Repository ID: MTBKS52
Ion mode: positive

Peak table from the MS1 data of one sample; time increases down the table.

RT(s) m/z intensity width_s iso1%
190 158.012 2.0e1 2 -
190 208.951 5.1e0 5 -
190 139.963 4.6e0 3 -
190 460.208 2.0e0 3 -
190 182.983 1.3e1 5 -
190 117.933 6.1e0 4 -
190 100.015 5.0e0 4 -
190 195.908 4.1e0 2 -
191 111.018 2.4e1 5 -
191 159.972 7.1e0 4 -
191 112.961 1.3e1 9 -
192 192.068 2.3e1 4 -
192 112.016 1.4e1 11 -
193 142.969 5.6e0 3 -
193 126.954 5.1e0 7 -
195 158.004 1.4e1 4 -
195 102.016 8.5e0 10 -
196 111.984 1.8e1 5 -
196 156.968 9.1e0 5 -
196 140.957 4.1e0 4 -
196 125.989 2.0e0 5 -
198 149.958 7.6e0 4 -
198 101.008 3.0e0 5 -
199 100.508 1.0e1 13 -
199 394.215 3.0e0 3 -
199 138.983 5.1e0 4 -
200 154.999 2.2e1 7 -
200 112.022 1.1e1 4 -
200 757.227 3.0e1 3 -
200 303.887 8.1e0 5 -
201 114.977 1.3e1 5 -
201 158.002 1.1e1 3 -
201 102.091 8.1e0 5 -
201 112.017 1.8e1 5 -
201 130.010 1.2e1 3 -
201 127.973 5.1e0 6 -
201 156.015 3.0e0 5 -
203 241.890 9.8e0 7 -
203 117.930 6.1e0 7 -
204 159.972 1.5e1 4 -
204 100.955 4.1e0 4 -
205 100.512 9.1e0 8 -
207 143.960 1.0e1 8 -
207 102.012 6.1e0 4 -
207 333.150 2.0e0 5 -
208 158.006 1.6e1 14 -
209 115.963 1.1e1 4 -
209 182.979 1.1e1 6 -
209 316.227 9.1e0 4 -
209 102.018 8.1e0 4 -
209 396.206 2.6e0 3 -
211 130.008 6.1e0 6 -
211 116.981 4.1e0 5 -
212 112.520 3.0e0 3 -
212 117.945 1.2e1 3 -
212 159.973 1.0e1 5 -
212 139.992 8.1e0 3 -
213 457.120 1.1e1 4 -
213 127.075 8.1e0 2 -
215 154.996 1.7e1 4 -
215 682.071 5.1e0 5 -
216 613.143 3.4e1 4 -
216 1214.211 2.5e1 3 -
216 561.142 4.1e0 6 -
217 139.028 5.1e0 6 -
217 142.965 4.1e0 4 -
217 313.910 3.3e0 5 -
218 117.937 7.1e0 5 -
218 195.906 2.0e0 3 -
218 149.028 6.1e0 5 -
218 102.011 5.8e0 5 -
220 158.010 1.5e1 8 -
220 561.098 4.1e0 4 -
220 303.900 7.1e0 4 -
220 140.959 5.3e0 4 -
221 115.964 1.5e1 4 -
221 110.024 1.4e1 4 -
221 145.926 8.1e0 3 -
221 111.985 1.9e1 10 -
221 147.049 1.0e1 3 -
222 112.017 2.0e1 2 -
222 114.973 1.5e1 8 -
222 100.956 3.0e0 3 -
223 101.512 3.0e0 3 -
224 112.020 2.1e1 3 -
224 158.008 1.2e1 5 -
224 149.948 4.1e0 5 -
224 229.132 3.0e0 4 -
224 112.517 2.0e0 5 -
225 138.983 4.4e0 4 -
225 391.287 2.0e0 5 -
226 452.184 2.0e1 2 -
226 140.955 3.0e0 5 -
227 124.953 2.0e0 4 -
228 613.158 3.2e1 3 -
228 682.075 8.9e0 3 -
228 603.129 2.2e1 2 -
228 100.507 8.1e0 5 -
228 358.565 5.1e0 4 -
229 579.139 3.2e1 5 -
